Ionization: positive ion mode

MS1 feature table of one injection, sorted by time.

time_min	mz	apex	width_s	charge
17.07	429.326	2.3e1	7	-
17.07	511.508	1.7e1	4	-
17.08	596.610	6.6e1	7	-
17.08	605.581	4.7e1	6	-
17.08	593.594	4.3e1	7	-
17.08	577.552	4.2e1	8	-
17.08	635.630	3.8e1	10	-
17.08	429.316	2.8e1	6	-
17.08	641.572	2.7e1	3	-
17.08	547.502	2.6e1	10	-
17.08	523.520	2.2e1	5	-
17.08	916.471	2.1e1	8	-
17.08	102.092	2.0e1	7	-
17.08	792.602	1.9e1	5	-
17.08	907.491	1.5e1	5	-
17.09	568.585	6.4e1	13	1
17.09	538.534	5.2e1	4	-
17.09	581.586	3.9e1	5	-
17.09	692.697	3.3e1	8	-
17.09	645.630	2.8e1	3	-
17.09	473.359	2.6e1	6	-
17.09	313.247	2.5e1	8	-
17.09	728.719	1.9e1	6	-
17.09	103.962	1.8e1	3	-
17.09	827.398	1.5e1	5	-
17.09	111.021	1.5e1	19	-
17.10	550.535	5.4e1	10	-
17.10	560.517	3.6e1	4	-
17.10	146.984	3.6e1	15	-
17.10	508.484	3.1e1	3	-
17.10	217.109	3.1e1	8	-
17.10	496.473	3.0e1	5	-
17.10	929.586	2.6e1	5	-
17.10	665.681	2.5e1	4	-
17.10	895.509	2.4e1	3	-
17.10	489.343	2.3e1	10	-
17.10	484.498	2.1e1	4	-
17.11	357.265	5.2e1	5	-
17.11	413.275	4.3e1	4	-
17.11	633.622	3.2e1	7	-
17.11	419.316	3.2e1	3	-
17.11	599.538	2.6e1	6	-
17.11	867.443	1.8e1	9	-
17.12	564.561	5.8e1	6	-
17.12	662.662	5.3e1	10	-
17.12	512.517	3.9e1	9	-
17.12	584.617	3.1e1	7	-
17.12	656.614	2.9e1	6	-
17.12	532.482	2.9e1	4	-
17.12	700.684	2.8e1	5	-
17.12	949.522	2.1e1	3	-
17.12	660.643	5.0e1	9	-
17.12	609.624	4.3e1	6	-
17.12	563.533	4.3e1	12	-
17.12	273.177	2.9e1	9	-
17.12	584.504	2.7e1	5	-
17.12	558.495	2.6e1	4	-
17.12	720.751	2.2e1	4	-
17.12	528.421	2.2e1	3	-
17.12	466.441	1.9e1	4	-
17.12	112.088	1.7e1	11	-
17.12	359.239	1.6e1	6	-
17.13	579.566	4.1e1	8	-
17.13	567.575	3.6e1	7	-
17.13	443.342	3.4e1	2	-
17.13	103.959	2.4e1	7	-
17.13	557.480	1.9e1	5	-
17.14	674.663	4.7e1	11	-
17.14	688.682	3.7e1	6	-
17.14	572.489	3.3e1	4	-
17.14	686.673	3.2e1	5	-
17.14	605.433	1.5e1	4	-
17.15	548.515	4.5e1	4	-
17.15	736.554	3.9e1	5	-
17.15	702.694	3.1e1	5	-
17.15	696.671	2.5e1	6	-
17.15	533.486	2.3e1	14	-
17.15	519.467	2.2e1	6	-
17.15	355.281	1.8e1	4	-
17.15	869.464	1.7e1	5	-
17.16	452.395	1.8e1	7	-
17.16	544.483	1.7e1	6	-
17.17	632.623	6.1e1	13	-
17.17	413.281	5.4e1	3	-
17.17	540.552	4.7e1	11	-
17.17	652.676	4.5e1	15	-
17.17	690.683	4.1e1	7	-
17.17	743.522	4.0e1	6	1
17.17	844.651	3.8e1	6	-
17.17	595.604	3.7e1	11	-
17.17	737.553	3.7e1	3	-
17.17	498.503	2.7e1	6	-
17.17	694.728	2.2e1	8	-
17.17	845.640	2.1e1	6	-
17.17	718.731	1.9e1	6	-
17.17	744.732	1.7e1	4	-
17.17	742.728	1.5e1	3	-
17.17	636.639	5.5e1	4	-
17.17	961.601	5.0e1	5	-
17.17	621.621	4.7e1	6	-
17.17	681.485	4.2e1	5	-
17.17	666.693	4.2e1	7	-
17.17	313.244	3.2e1	5	-
17.17	506.467	2.8e1	4	-
17.17	888.510	2.3e1	6	-
17.17	531.389	2.2e1	5	-
17.17	612.539	2.2e1	5	-
17.17	102.092	2.1e1	8	-
17.18	552.553	6.5e1	18	-
17.18	853.476	5.0e1	5	-
17.18	441.306	4.8e1	15	-
17.18	616.577	4.3e1	4	-
17.18	783.513	3.5e1	3	-
17.18	680.719	2.6e1	6	-
17.18	112.092	2.4e1	18	-
17.18	583.613	2.3e1	3	-
17.18	504.459	2.2e1	10	-
17.18	497.486	2.1e1	8	-
17.18	543.470	2.0e1	5	-
17.18	627.553	1.7e1	3	-
17.18	408.367	1.6e1	4	-
17.19	596.614	6.3e1	30	-
17.19	445.328	3.1e1	3	-
17.19	587.519	3.0e1	4	-
17.19	775.577	2.0e1	6	-
17.20	664.667	5.0e1	7	-
17.20	656.609	3.6e1	4	-
17.20	617.575	3.5e1	7	-
17.20	129.993	1.9e1	20	-
17.21	610.636	5.8e1	9	1
17.21	678.674	4.9e1	5	-
17.21	670.624	4.0e1	6	-
17.21	645.614	3.4e1	3	-
17.21	217.111	3.1e1	17	-
17.21	520.481	3.0e1	2	-
17.21	484.490	2.1e1	8	-
17.21	827.415	1.7e1	6	-
17.21	703.420	1.5e1	5	-
17.21	158.971	1.4e1	3	-
17.22	550.538	5.2e1	9	-
17.22	658.631	4.8e1	17	-
17.22	649.652	4.1e1	9	-
17.22	591.565	3.7e1	14	-
17.22	628.585	3.5e1	4	-
17.22	413.272	3.1e1	4	-
17.22	508.484	3.1e1	8	-
17.22	714.664	2.9e1	5	-
17.22	438.393	2.1e1	10	-
17.23	630.595	5.0e1	10	-
17.23	644.619	4.6e1	6	-
17.23	553.556	4.6e1	9	-
17.23	443.335	4.2e1	15	-
17.23	605.573	4.1e1	5	-
17.23	537.517	3.4e1	9	-
17.23	625.661	2.6e1	5	-
17.23	894.491	2.6e1	4	-
17.23	528.549	1.6e1	4	-
17.23	605.420	1.5e1	3	-
17.23	327.253	1.5e1	3	-
17.23	740.709	1.5e1	6	-
17.23	577.544	4.1e1	9	-
17.23	533.370	2.0e1	11	-
17.23	557.471	1.8e1	5	-
17.24	554.569	5.7e1	11	1
17.24	676.666	5.6e1	5	-
17.24	616.587	5.5e1	13	-
17.24	536.525	5.2e1	6	-
17.24	633.612	3.8e1	7	-
17.24	526.532	3.7e1	11	-
17.24	577.553	3.6e1	8	-
17.24	445.318	3.6e1	17	-
17.24	627.567	3.4e1	7	-
17.24	698.233	3.3e1	7	-
17.24	421.333	2.9e1	4	-
17.24	685.218	2.8e1	6	-
17.24	452.406	2.2e1	3	-
17.24	598.636	2.2e1	13	-
17.24	686.201	2.1e1	7	-
17.24	513.412	1.5e1	2	-
17.25	642.588	4.4e1	5	1
17.25	593.588	4.1e1	13	-
17.25	522.504	4.0e1	13	-
17.25	539.547	2.9e1	4	-
17.25	532.488	2.8e1	7	-
17.26	590.570	5.9e1	45	-
17.26	576.551	5.8e1	26	-
17.26	548.520	5.7e1	16	-
17.26	574.532	4.6e1	7	-
17.26	524.521	4.2e1	21	-
17.26	672.643	3.6e1	7	-
17.26	399.311	3.5e1	6	-
17.26	609.616	3.2e1	5	-
17.26	684.647	3.2e1	16	-
17.26	631.610	2.4e1	3	-
17.26	265.969	2.3e1	3	-
17.26	699.221	2.2e1	4	-
17.27	652.667	4.9e1	13	-
17.27	684.211	2.9e1	7	-
17.27	558.495	2.7e1	5	-
17.27	496.494	2.5e1	4	-
